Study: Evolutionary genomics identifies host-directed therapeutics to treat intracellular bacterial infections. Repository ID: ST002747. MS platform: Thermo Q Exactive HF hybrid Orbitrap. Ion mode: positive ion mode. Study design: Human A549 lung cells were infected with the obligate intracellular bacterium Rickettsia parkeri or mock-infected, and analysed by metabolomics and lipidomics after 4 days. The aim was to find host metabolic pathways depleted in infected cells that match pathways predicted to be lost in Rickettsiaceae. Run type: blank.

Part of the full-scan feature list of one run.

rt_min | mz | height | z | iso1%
1.11 | 504.3200 | 1.4e5 | - | -
1.11 | 377.2664 | 1.9e5 | 1 | 25
1.12 | 353.1388 | 1.8e5 | 1 | 22
1.12 | 296.2585 | 1.2e5 | - | -
1.12 | 450.2905 | 8.5e4 | - | -
1.12 | 400.3423 | 3.1e5 | 1 | 25
1.12 | 440.3587 | 1.3e5 | - | -
1.14 | 256.3000 | 2.9e5 | 1 | 22
1.14 | 504.2728 | 1.1e5 | 1 | 34
1.14 | 228.2688 | 1.0e5 | - | -
1.15 | 548.3467 | 1.4e5 | 1 | 31
1.15 | 502.2934 | 2.4e5 | 1 | 37
1.15 | 392.1691 | 1.6e5 | 1 | 24
1.15 | 474.3794 | 1.1e5 | 1 | 29
1.17 | 335.1255 | 4.2e5 | 1 | 21
1.17 | 313.1435 | 3.8e5 | 1 | 23
1.17 | 309.1125 | 3.6e5 | 1 | 14
1.17 | 351.0995 | 1.7e5 | 1 | 27
1.17 | 396.2174 | 1.4e5 | - | -
1.17 | 414.2641 | 1.2e5 | 1 | 34
1.17 | 242.2844 | 2.6e5 | 1 | 19
1.18 | 374.3267 | 3.3e5 | - | -
1.18 | 513.4189 | 8.5e4 | - | -
1.19 | 592.3732 | 2.0e5 | - | -
1.19 | 480.2730 | 9.8e4 | 1 | 35
1.19 | 442.3303 | 9.5e4 | 1 | 41
1.19 | 355.2245 | 3.7e5 | 1 | 17
1.19 | 292.2637 | 1.0e5 | - | -
1.20 | 636.3996 | 1.3e5 | - | -
1.20 | 390.2852 | 3.1e5 | - | -
1.21 | 482.3247 | 5.0e5 | 1 | 27
1.21 | 378.3215 | 3.4e5 | 1 | 28
1.21 | 367.2094 | 2.3e5 | 1 | 20
1.21 | 556.4415 | 1.8e5 | - | -
1.21 | 680.4256 | 7.6e4 | 1 | 40
1.22 | 362.2539 | 1.8e5 | 1 | 27
1.22 | 596.3351 | 1.0e5 | - | -
1.23 | 675.4185 | 1.4e5 | 2 | 94
1.23 | 272.2585 | 1.4e5 | - | -
1.23 | 352.1514 | 1.1e5 | - | -
1.23 | 697.4319 | 9.2e4 | 2 | 65
1.23 | 631.3929 | 3.9e5 | 2 | 85
1.23 | 344.3160 | 2.9e5 | 1 | 24
1.23 | 653.4060 | 2.8e5 | 2 | 63
1.23 | 625.5633 | 7.6e4 | - | -
1.24 | 1156.7000 | 1.8e5 | 1 | 64
1.24 | 1200.7270 | 1.0e5 | 1 | 64
1.25 | 455.2882 | 2.9e5 | 2 | 60
1.25 | 406.2801 | 5.8e5 | 1 | 26
1.25 | 383.2042 | 4.8e5 | 1 | 16
1.25 | 1112.6735 | 3.4e5 | 1 | 69
1.25 | 421.2326 | 3.1e5 | 1 | 22
1.25 | 457.3041 | 1.2e5 | - | -
1.26 | 554.2883 | 4.1e5 | 1 | 25
1.26 | 372.3473 | 2.5e5 | 1 | 26
1.26 | 361.2221 | 2.0e5 | - | -
1.26 | 472.3405 | 1.6e5 | - | -
1.26 | 446.3476 | 1.3e5 | - | -
1.26 | 394.3297 | 1.3e5 | - | -
1.26 | 460.2698 | 1.1e5 | - | -
1.26 | 368.2283 | 9.8e4 | - | -
1.26 | 462.3426 | 9.4e4 | - | -
1.26 | 299.1618 | 8.8e4 | - | -
1.26 | 848.7704 | 8.3e4 | - | -
1.26 | 378.2487 | 7.9e4 | - | -
1.27 | 448.3269 | 1.3e5 | - | -
1.28 | 522.8322 | 2.1e5 | - | -
1.28 | 572.4359 | 1.7e5 | - | -
1.28 | 453.1662 | 1.2e5 | - | -
1.28 | 616.4637 | 1.1e5 | - | -
1.28 | 478.8056 | 8.8e4 | - | -
1.28 | 313.2350 | 2.6e5 | - | -
1.28 | 426.2050 | 2.0e5 | 1 | 23
1.28 | 528.4098 | 1.8e5 | 1 | 38
1.28 | 301.7881 | 1.5e5 | - | -
1.28 | 417.4052 | 1.3e5 | - | -
1.28 | 378.3579 | 9.7e4 | - | -
1.28 | 439.3035 | 8.4e4 | - | -
1.29 | 352.3058 | 3.2e5 | - | -
1.29 | 576.4110 | 1.6e5 | 1 | 41
1.29 | 664.4632 | 1.3e5 | 1 | 29
1.29 | 322.2952 | 1.0e5 | - | -
1.29 | 269.2094 | 9.8e4 | - | -
1.30 | 440.3586 | 2.9e5 | 1 | 33
1.30 | 396.3323 | 2.6e5 | 1 | 21
1.30 | 484.3841 | 2.5e5 | 1 | 29
1.30 | 335.2791 | 2.0e5 | - | -
1.30 | 620.4378 | 1.7e5 | 1 | 39
1.30 | 470.1564 | 1.0e5 | - | -
1.30 | 529.4404 | 9.3e4 | - | -
1.31 | 301.7966 | 1.9e5 | - | -
1.31 | 532.3848 | 1.5e5 | 1 | 37
1.31 | 488.3590 | 1.5e5 | 1 | 23
1.31 | 408.2542 | 9.8e4 | 1 | 44
1.31 | 443.1375 | 8.7e4 | - | -
1.31 | 258.2429 | 1.1e5 | - | -
1.31 | 282.2792 | 1.0e5 | - | -
1.31 | 721.3929 | 8.6e4 | - | -
1.32 | 496.3062 | 5.0e5 | 1 | 35
1.32 | 321.1666 | 4.7e5 | 1 | 20
1.32 | 552.2702 | 3.0e5 | 1 | 32
1.32 | 548.3353 | 2.7e5 | 1 | 35
1.32 | 574.2522 | 1.6e5 | 1 | 34
1.32 | 452.2799 | 1.6e5 | - | -
1.32 | 444.3325 | 1.1e5 | - | -
1.33 | 408.2719 | 1.6e5 | 1 | 24
1.33 | 422.2872 | 1.1e5 | - | -
1.33 | 300.2897 | 9.3e4 | - | -
1.33 | 388.2694 | 9.1e4 | - | -
1.33 | 612.3899 | 8.5e4 | 1 | 43
1.33 | 498.3997 | 9.3e4 | - | -
1.33 | 470.3841 | 8.9e4 | - | -
1.34 | 515.3844 | 1.2e5 | - | -
1.34 | 360.2380 | 8.4e4 | - | -
1.34 | 369.3116 | 9.6e4 | - | -
1.37 | 426.3575 | 1.7e5 | - | -
1.37 | 506.2885 | 9.9e4 | 1 | 32
1.37 | 343.3319 | 1.3e5 | - | -
1.37 | 446.3472 | 9.9e4 | - | -
1.37 | 496.3397 | 8.0e4 | 1 | 34
1.37 | 298.2742 | 1.3e5 | 1 | 23
1.38 | 370.3317 | 1.2e5 | - | -
1.38 | 320.2562 | 9.7e4 | - | -
1.38 | 332.3312 | 1.1e5 | - | -
1.39 | 471.3793 | 2.0e5 | 1 | 33
1.39 | 373.3510 | 1.2e5 | - | -
1.39 | 325.3213 | 7.8e4 | - | -
1.40 | 417.4052 | 2.0e5 | 1 | 26
1.40 | 354.3363 | 1.9e5 | - | -
1.40 | 372.3474 | 4.8e5 | - | -
1.40 | 270.1853 | 1.1e5 | - | -
1.40 | 280.2636 | 9.6e4 | - | -
1.41 | 394.3296 | 2.6e5 | 1 | 27
1.42 | 399.3587 | 2.0e5 | 1 | 33
1.45 | 308.2948 | 8.3e4 | - | -
1.46 | 619.4447 | 1.1e5 | 1 | 40
1.47 | 287.1550 | 9.6e4 | - | -
1.48 | 471.3796 | 1.8e5 | 1 | 31
1.48 | 306.2794 | 9.1e4 | - | -
1.50 | 343.3318 | 9.2e4 | - | -
1.51 | 551.3812 | 2.3e5 | 1 | 29
1.51 | 528.3928 | 2.1e5 | - | -
1.51 | 281.2952 | 2.0e5 | 1 | 24
1.51 | 496.3403 | 1.9e5 | - | -
1.51 | 336.2899 | 9.3e4 | - | -
1.51 | 291.2318 | 9.1e4 | - | -
1.51 | 570.4203 | 1.3e5 | - | -
1.51 | 574.3507 | 1.2e5 | - | -
1.52 | 614.4479 | 8.6e4 | - | -
1.52 | 532.3553 | 1.2e5 | - | -
1.53 | 522.3563 | 1.8e5 | - | -
1.53 | 526.3954 | 1.7e5 | 1 | 34
1.54 | 482.3693 | 2.2e5 | 1 | 28
1.54 | 394.3164 | 1.7e5 | - | -
1.54 | 399.2721 | 7.7e4 | - | -
1.54 | 438.3431 | 2.1e5 | 1 | 23
1.54 | 458.3841 | 1.3e5 | - | -
1.54 | 324.2897 | 1.1e5 | - | -
1.54 | 227.2005 | 1.1e5 | - | -
1.54 | 378.3214 | 8.4e4 | - | -
1.54 | 355.2459 | 8.2e4 | - | -
1.55 | 487.3527 | 4.6e5 | 1 | 32
1.55 | 414.3579 | 1.3e5 | 1 | 34
1.55 | 396.3470 | 1.3e5 | - | -
1.55 | 509.3344 | 1.1e5 | - | -
1.55 | 531.3163 | 7.7e4 | - | -
1.56 | 478.4105 | 3.3e5 | 1 | 25
1.56 | 502.3485 | 2.0e5 | 2 | 48
1.56 | 520.4585 | 1.8e5 | 1 | 33
1.56 | 433.3526 | 1.7e5 | 1 | 36
1.56 | 524.3614 | 1.6e5 | 2 | 60
1.56 | 330.3368 | 1.3e5 | - | -
1.56 | 546.3747 | 1.3e5 | 2 | 62
1.56 | 491.4058 | 1.3e5 | 1 | 45
1.56 | 557.4452 | 8.9e4 | - | -
1.56 | 356.9094 | 7.8e4 | - | -
1.57 | 477.3904 | 1.6e5 | 1 | 33
1.57 | 613.5601 | 8.7e4 | - | -
1.57 | 480.3353 | 3.0e5 | 2 | 44
1.57 | 397.1835 | 8.3e4 | - | -
1.57 | 986.6620 | 7.7e4 | 1 | 59
1.58 | 524.3353 | 5.7e5 | 1 | 30
1.58 | 458.3221 | 2.2e5 | 2 | 51
1.58 | 898.6106 | 2.1e5 | 1 | 59
1.58 | 942.6360 | 1.6e5 | 1 | 44
1.58 | 273.0970 | 1.5e5 | - | -
1.58 | 630.4792 | 1.0e5 | - | -
1.58 | 276.1991 | 9.5e4 | - | -
1.58 | 341.2666 | 9.4e4 | - | -
1.59 | 586.4525 | 1.4e5 | - | -
1.59 | 420.2597 | 1.4e5 | - | -
1.60 | 329.1595 | 5.5e5 | 1 | 19
1.60 | 361.2222 | 4.5e5 | 1 | 17
1.60 | 854.5843 | 3.9e5 | 1 | 49
1.60 | 462.3062 | 3.1e5 | 1 | 30
1.60 | 327.2507 | 3.0e5 | 1 | 14
1.60 | 461.2865 | 2.9e5 | 1 | 20
1.60 | 447.2705 | 2.1e5 | - | -
1.60 | 827.4401 | 9.8e4 | 1 | 57
1.60 | 336.3108 | 3.3e5 | - | -
1.60 | 366.3215 | 2.5e5 | 1 | 28
1.60 | 542.4254 | 1.6e5 | 1 | 25
1.61 | 810.5579 | 5.6e5 | 1 | 49
1.61 | 454.3739 | 2.4e5 | - | -
1.61 | 498.3996 | 2.1e5 | 1 | 42
1.61 | 374.3017 | 1.4e5 | - | -
1.61 | 556.3040 | 1.4e5 | - | -
1.61 | 363.3105 | 1.4e5 | - | -
1.61 | 349.2950 | 1.3e5 | - | -
1.61 | 417.3688 | 8.8e4 | - | -
1.62 | 410.3479 | 2.6e5 | 1 | 17
1.62 | 319.2845 | 2.4e5 | - | -
1.62 | 388.3172 | 1.6e5 | - | -
1.62 | 392.3736 | 1.1e5 | - | -
1.63 | 352.2457 | 2.6e5 | - | -
1.63 | 530.0911 | 2.3e5 | - | -
1.63 | 528.6992 | 2.0e5 | - | -
1.63 | 341.3527 | 1.0e5 | - | -
1.63 | 529.1774 | 3.4e5 | - | -
1.63 | 687.3568 | 1.5e5 | - | -
1.63 | 755.3439 | 1.1e5 | - | -
1.63 | 409.3715 | 8.3e4 | - | -
1.64 | 550.3752 | 5.8e5 | - | -
1.64 | 636.3598 | 5.5e5 | 1 | 21
1.64 | 567.3554 | 5.5e5 | 1 | 20
1.64 | 529.6229 | 3.6e5 | - | -
1.64 | 587.4518 | 3.0e5 | - | -
1.64 | 337.1434 | 2.5e5 | - | -
1.64 | 529.1879 | 2.3e5 | - | -
1.64 | 1079.7738 | 2.3e5 | - | -
1.64 | 357.3474 | 2.0e5 | - | -
1.64 | 436.3994 | 1.5e5 | - | -
1.64 | 438.2648 | 1.3e5 | - | -
1.64 | 424.2484 | 1.3e5 | - | -
1.64 | 396.3471 | 1.2e5 | - | -
1.64 | 597.3734 | 1.1e5 | - | -
1.64 | 721.3372 | 9.9e4 | - | -
1.64 | 672.5271 | 9.4e4 | - | -
1.64 | 328.3211 | 9.2e4 | - | -
1.64 | 876.8001 | 8.5e4 | - | -
1.64 | 500.4311 | 8.5e4 | - | -
1.64 | 337.3141 | 8.4e4 | - | -
1.65 | 609.3404 | 3.9e5 | 1 | 25
1.65 | 613.3526 | 2.6e5 | - | -
1.65 | 527.3879 | 2.6e5 | - | -
1.65 | 1057.7920 | 2.5e5 | 1 | 71
1.65 | 677.3282 | 1.1e5 | - | -
1.65 | 671.3355 | 1.0e5 | - | -
1.65 | 302.1407 | 1.0e5 | - | -
1.65 | 573.3630 | 7.8e4 | - | -
1.65 | 368.3158 | 1.1e5 | - | -
1.65 | 413.3740 | 1.1e5 | - | -
1.65 | 381.3401 | 8.7e4 | - | -
1.65 | 472.3635 | 8.3e4 | - | -
1.65 | 318.3004 | 8.3e4 | - | -
1.65 | 237.1702 | 8.0e4 | - | -
1.65 | 514.4110 | 7.9e4 | - | -
1.66 | 301.7917 | 3.4e5 | - | -
1.66 | 469.3932 | 1.3e5 | - | -
1.66 | 703.5405 | 1.2e5 | - | -
1.66 | 790.5895 | 1.1e5 | - | -
1.66 | 660.5567 | 9.6e4 | - | -
1.67 | 486.3785 | 1.8e5 | - | -
1.67 | 390.2983 | 7.9e4 | - | -
1.68 | 574.3506 | 3.0e5 | 1 | 49
1.68 | 652.4189 | 1.6e5 | - | -
1.68 | 398.3266 | 1.3e5 | - | -
1.68 | 414.3221 | 3.3e5 | 1 | 25
1.68 | 746.5635 | 1.6e5 | - | -
1.68 | 599.3042 | 1.6e5 | - | -
1.68 | 370.2953 | 1.3e5 | - | -
1.68 | 397.2949 | 8.6e4 | - | -
1.69 | 616.2944 | 1.6e5 | - | -
1.69 | 346.3328 | 1.4e5 | - | -
1.69 | 442.3528 | 1.3e5 | - | -
1.69 | 508.3295 | 1.2e5 | - | -
1.69 | 486.3467 | 4.3e5 | - | -
1.70 | 562.4025 | 1.0e5 | 1 | 51
1.70 | 747.5670 | 7.7e4 | - | -
1.71 | 492.3239 | 1.7e5 | 1 | 30
1.71 | 576.4179 | 9.1e4 | 1 | 40
1.71 | 475.2978 | 1.2e5 | - | -
1.74 | 375.3218 | 4.9e5 | 1 | 21
1.74 | 532.3036 | 4.0e5 | 1 | 31
1.74 | 554.2859 | 1.0e5 | 1 | 29
1.74 | 352.2459 | 1.5e5 | 1 | 29
1.74 | 388.3174 | 1.0e5 | - | -
1.74 | 417.3682 | 8.2e4 | - | -
1.74 | 431.3844 | 8.1e4 | - | -
1.75 | 572.3331 | 8.3e4 | 1 | 31
1.78 | 442.3887 | 1.8e5 | 1 | 30
1.78 | 419.3136 | 1.5e5 | 1 | 24
1.78 | 356.3158 | 8.8e4 | - | -
1.79 | 414.3577 | 8.6e4 | - | -
1.79 | 499.3723 | 8.6e4 | - | -
1.81 | 530.2858 | 1.0e5 | 1 | 39
1.81 | 727.4507 | 1.0e5 | 2 | 99
1.81 | 508.3038 | 4.7e5 | 1 | 30
1.82 | 705.4377 | 2.2e5 | 2 | 73
1.82 | 683.4246 | 3.1e5 | 2 | 88
1.82 | 455.3461 | 8.0e4 | 2 | 56
1.83 | 507.3689 | 1.2e5 | 2 | 73
1.84 | 661.4112 | 5.2e5 | 2 | 82
1.84 | 608.3921 | 1.2e5 | - | -
1.85 | 414.3942 | 8.2e4 | - | -
1.85 | 684.4471 | 3.9e5 | 1 | 39
1.85 | 485.3561 | 1.4e5 | 2 | 52
1.85 | 1260.7612 | 1.1e5 | 1 | 77
1.86 | 491.2925 | 2.3e5 | 1 | 37
1.86 | 805.6083 | 9.1e4 | - | -
1.86 | 1172.7100 | 3.5e5 | 1 | 77
1.86 | 1216.7357 | 2.0e5 | 1 | 74
1.86 | 463.3422 | 2.0e5 | 2 | 40
1.86 | 477.3554 | 1.6e5 | 1 | 40
1.86 | 848.6313 | 1.1e5 | - | -
1.86 | 908.6519 | 8.6e4 | 1 | 43
1.87 | 441.3303 | 2.3e5 | 2 | 36
1.87 | 462.3062 | 1.0e5 | - | -
1.88 | 864.6259 | 1.1e5 | 1 | 52
1.88 | 278.8933 | 8.0e4 | - | -
1.88 | 300.2898 | 3.4e5 | 1 | 24
1.88 | 820.5997 | 2.2e5 | 1 | 56
1.88 | 804.6052 | 1.9e5 | - | -
1.88 | 828.0720 | 8.5e4 | - | -
1.89 | 283.2631 | 1.9e5 | - | -
1.89 | 761.5831 | 1.3e5 | 1 | 39
1.90 | 776.5733 | 3.9e5 | 1 | 41
1.90 | 560.4161 | 7.8e4 | - | -
1.91 | 732.5479 | 5.6e5 | 1 | 47
1.91 | 507.3195 | 4.6e5 | 2 | 61
1.91 | 286.3105 | 4.5e5 | 1 | 17
1.91 | 760.5797 | 2.8e5 | - | -
1.91 | 288.9220 | 1.9e5 | - | -
1.91 | 421.3525 | 1.0e5 | - | -
1.92 | 717.5557 | 1.6e5 | 1 | 31
1.93 | 301.7940 | 1.2e5 | - | -
1.93 | 398.2326 | 9.2e4 | - | -
1.93 | 358.3316 | 3.9e5 | 1 | 27
1.93 | 450.2771 | 1.6e5 | 1 | 23
1.93 | 464.2930 | 1.6e5 | - | -
1.94 | 716.5524 | 4.0e5 | - | -
1.94 | 408.2299 | 2.3e5 | 1 | 24
1.94 | 251.0469 | 2.1e5 | - | -
1.94 | 673.5295 | 1.9e5 | 1 | 32
1.94 | 342.3369 | 1.3e5 | - | -
1.94 | 576.3663 | 1.1e5 | 1 | 57
1.95 | 364.3422 | 4.6e5 | 1 | 23
1.95 | 341.2665 | 2.6e5 | 1 | 26
1.95 | 550.4061 | 8.0e4 | - | -
1.96 | 550.4693 | 1.2e5 | 1 | 42
1.96 | 592.5154 | 9.4e4 | - | -
1.96 | 505.4105 | 8.5e4 | - | -
1.96 | 301.7890 | 1.8e5 | - | -
1.96 | 563.4637 | 1.5e5 | 1 | 35
1.96 | 549.4477 | 1.2e5 | - | -
1.96 | 867.5361 | 1.1e5 | - | -
1.97 | 355.0967 | 5.5e5 | 1 | 18
1.97 | 428.3735 | 4.0e5 | 1 | 25
1.98 | 473.3450 | 9.1e4 | - | -
1.98 | 451.3630 | 8.9e4 | - | -
1.98 | 442.2016 | 8.1e4 | - | -
1.98 | 356.9093 | 7.8e4 | - | -
1.98 | 672.5261 | 5.1e5 | - | -
1.98 | 430.3899 | 1.8e5 | - | -
1.98 | 326.3054 | 1.2e5 | - | -
1.98 | 371.3632 | 1.1e5 | - | -
1.98 | 407.3137 | 1.1e5 | - | -
1.98 | 399.3084 | 8.8e4 | - | -
1.98 | 348.2875 | 7.9e4 | - | -
1.99 | 407.3368 | 3.0e5 | - | -
1.99 | 308.2948 | 1.2e5 | - | -
1.99 | 388.3421 | 7.8e4 | - | -
1.99 | 464.4314 | 7.7e4 | - | -
2.00 | 363.3105 | 4.7e5 | 1 | 19
2.00 | 336.3109 | 4.7e5 | 1 | 20
2.00 | 377.3258 | 2.8e5 | - | -
2.00 | 297.2401 | 2.6e5 | - | -
2.00 | 275.2582 | 2.2e5 | 1 | 20
2.00 | 429.3191 | 1.2e5 | - | -
2.00 | 320.3158 | 8.9e4 | - | -
2.00 | 406.3893 | 8.6e4 | - | -
2.00 | 506.3803 | 8.3e4 | 2 | 83
2.01 | 399.3946 | 5.3e5 | 1 | 29
2.01 | 455.4571 | 1.2e5 | 1 | 28
2.01 | 263.1577 | 9.8e4 | - | -
2.01 | 385.2924 | 8.8e4 | - | -
2.01 | 412.3906 | 8.5e4 | - | -
2.01 | 441.4417 | 1.7e5 | - | -
2.01 | 420.4051 | 9.5e4 | 1 | 37
2.01 | 370.3315 | 8.3e4 | - | -
2.01 | 586.4797 | 7.7e4 | - | -
2.02 | 600.3689 | 4.4e5 | 1 | 39
2.02 | 334.3314 | 1.8e5 | - | -
2.02 | 556.3428 | 1.6e5 | 1 | 37
2.02 | 484.3664 | 1.1e5 | 2 | 61
2.03 | 254.2479 | 1.5e5 | - | -
2.03 | 297.3265 | 1.1e5 | - | -
2.04 | 374.3265 | 1.8e5 | - | -
2.04 | 399.2499 | 1.3e5 | 1 | 33
2.05 | 906.6731 | 9.4e4 | 1 | 57
